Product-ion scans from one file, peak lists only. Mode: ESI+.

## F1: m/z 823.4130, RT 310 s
- 823.413	999

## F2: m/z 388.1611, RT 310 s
- 388.161	999

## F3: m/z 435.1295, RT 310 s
- 435.134	999

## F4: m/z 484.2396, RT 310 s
- 484.239	999

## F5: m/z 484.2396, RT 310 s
- 73.029	509
- 411.221	382
- 439.220	854
- 484.243	999

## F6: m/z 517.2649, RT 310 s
- 517.266	999

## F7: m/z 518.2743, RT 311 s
- 54.009	785
- 68.012	121
- 133.101	51
- 191.143	162
- 209.154	772
- 210.157	107
- 227.176	41
- 355.214	48
- 371.207	999
- 372.211	220
- 373.213	44
- 388.233	44
- 393.189	115
- 465.102	52
- 479.118	68
- 484.239	99
- 518.269	382

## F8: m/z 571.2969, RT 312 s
- 54.010	284
- 68.012	40
- 171.149	18
- 209.154	16
- 227.174	15
- 287.056	185
- 288.059	31
- 403.176	19
- 419.099	314
- 420.102	69
- 421.103	15
- 436.218	15
- 441.080	15
- 448.197	26
- 464.230	999
- 465.234	253
- 466.234	50
- 478.207	14
- 484.239	24
- 492.244	19
- 551.140	26
- 571.297	50

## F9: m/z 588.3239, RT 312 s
- 588.324	999

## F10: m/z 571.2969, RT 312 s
- 571.298	999

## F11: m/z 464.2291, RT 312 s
- 464.231	999

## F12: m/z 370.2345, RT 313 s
- 54.009	999
- 68.012	147
- 370.235	979

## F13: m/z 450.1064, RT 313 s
- 447.099	999
- 448.100	203

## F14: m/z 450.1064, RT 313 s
- 271.061	346
- 272.065	999
- 273.067	604
- 274.070	978
- 450.102	414

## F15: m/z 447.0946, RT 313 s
- 447.099	999

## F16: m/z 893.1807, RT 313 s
- 893.182	999

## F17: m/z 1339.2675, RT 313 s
- 1339.264	999

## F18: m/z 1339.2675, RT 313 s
- 271.061	190
- 447.094	999
- 448.099	19
- 893.181	233
- 894.185	12
- 1339.270	12

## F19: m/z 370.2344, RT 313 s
- 186.149	546
- 324.229	416
- 370.234	999

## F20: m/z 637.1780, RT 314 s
- 637.177	999

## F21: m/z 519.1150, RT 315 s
- 519.115	999

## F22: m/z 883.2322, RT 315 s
- 883.233	999

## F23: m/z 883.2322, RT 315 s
- 245.045	13
- 247.062	20
- 271.025	21
- 273.078	79
- 287.057	73
- 313.073	28
- 329.068	30
- 407.078	25
- 423.073	60
- 431.099	9
- 433.095	112
- 435.132	10
- 449.111	255
- 475.126	38
- 491.121	20
- 559.127	84
- 569.133	22
- 585.128	45
- 595.148	55
- 611.164	14
- 721.182	436
- 883.237	999

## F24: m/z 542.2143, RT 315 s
- 542.214	999

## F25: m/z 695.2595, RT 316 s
- 695.259	999

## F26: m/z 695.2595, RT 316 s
- 146.060	238
- 166.087	313
- 172.040	91
- 190.051	861
- 229.099	72
- 230.106	103
- 245.093	94
- 258.101	140
- 271.110	161
- 271.144	68
- 272.117	169
- 287.104	186
- 299.141	999
- 300.112	378
- 305.116	93
- 318.123	879
- 325.120	98
- 335.125	151
- 336.134	560
- 343.131	305
- 660.247	78
- 695.262	511

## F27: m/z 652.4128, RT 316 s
- 133.086	188
- 635.389	487
- 652.414	999

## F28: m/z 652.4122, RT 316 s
- 54.009	999
- 68.012	149
- 171.102	55
- 171.149	68
- 227.176	48
- 389.135	54
- 444.244	66
- 484.240	50
- 526.219	104
- 542.214	122
- 543.218	49
- 548.328	103
- 588.323	60
- 602.302	95
- 635.386	62
- 652.412	216

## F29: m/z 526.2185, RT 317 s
- 54.009	999
- 68.012	139
- 171.102	72
- 171.148	45
- 227.175	42
- 307.103	74
- 309.206	46
- 444.245	117
- 495.096	154
- 513.187	50
- 519.115	374
- 520.118	107
- 526.219	303

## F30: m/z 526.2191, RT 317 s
- 172.039	220
- 204.065	243
- 325.119	999
- 494.193	875
- 526.221	286

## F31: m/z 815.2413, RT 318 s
- 815.244	999

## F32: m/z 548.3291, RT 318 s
- 548.329	999

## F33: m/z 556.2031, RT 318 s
- 556.204	999

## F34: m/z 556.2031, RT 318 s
- 73.029	276
- 91.054	999
- 133.049	389
- 145.049	312
- 245.082	437
- 323.092	594
- 341.103	496
- 359.115	353
- 556.206	327

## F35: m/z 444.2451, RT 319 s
- 444.246	999

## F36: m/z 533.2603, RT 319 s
- 533.261	999

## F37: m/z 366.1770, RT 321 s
- 366.178	999

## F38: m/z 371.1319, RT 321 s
- 371.132	999

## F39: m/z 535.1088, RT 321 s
- 535.110	999

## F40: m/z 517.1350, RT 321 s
- 517.136	999

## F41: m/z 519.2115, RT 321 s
- 519.214	999

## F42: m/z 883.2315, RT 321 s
- 883.234	999

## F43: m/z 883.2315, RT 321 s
- 247.062	45
- 271.025	13
- 273.078	30
- 287.056	35
- 313.073	16
- 405.062	53
- 407.080	24
- 415.082	40
- 423.074	12
- 433.094	265
- 449.110	58
- 461.108	15
- 475.126	35
- 559.125	27
- 567.116	256
- 569.130	73
- 585.128	44
- 595.148	464
- 720.169	13
- 721.179	304
- 729.170	13
- 883.234	999

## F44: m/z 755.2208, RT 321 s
- 755.221	999

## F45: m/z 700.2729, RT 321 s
- 700.273	999

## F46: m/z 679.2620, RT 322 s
- 679.262	999

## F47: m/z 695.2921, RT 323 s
- 695.292	999

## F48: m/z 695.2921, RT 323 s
- 164.071	150
- 172.040	127
- 182.082	146
- 204.066	560
- 303.133	158
- 325.121	366
- 357.146	254
- 506.194	184
- 538.224	180
- 663.267	163
- 677.289	197
- 695.294	999

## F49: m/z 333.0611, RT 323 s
- 333.062	999

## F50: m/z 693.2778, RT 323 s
- 693.278	999

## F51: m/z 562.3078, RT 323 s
- 562.314	999

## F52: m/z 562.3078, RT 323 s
- 73.028	208
- 562.307	999

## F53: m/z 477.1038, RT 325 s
- 477.104	999

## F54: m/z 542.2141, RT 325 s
- 542.214	999

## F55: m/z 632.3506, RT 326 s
- 632.350	999

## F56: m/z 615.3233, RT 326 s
- 587.326	307
- 615.321	999

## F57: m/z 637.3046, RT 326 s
- 54.009	999
- 68.012	144
- 171.149	78
- 207.159	84
- 227.129	101
- 229.142	60
- 287.222	52
- 444.245	66
- 449.274	66
- 458.224	57
- 524.204	52
- 526.219	198
- 527.222	73
- 542.214	85
- 588.323	58
- 611.328	69
- 615.323	231
- 616.327	80
- 632.351	820
- 633.353	254
- 634.356	67
- 637.305	175

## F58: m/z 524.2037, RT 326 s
- 524.204	999

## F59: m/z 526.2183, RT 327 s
- 526.219	999

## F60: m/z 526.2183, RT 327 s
- 237.103	111
- 251.119	126
- 265.099	174
- 267.114	125
- 279.114	191
- 293.094	166
- 295.110	196
- 313.120	215
- 325.120	331
- 335.105	175
- 353.116	999
- 385.141	171
- 494.195	855
- 526.222	424
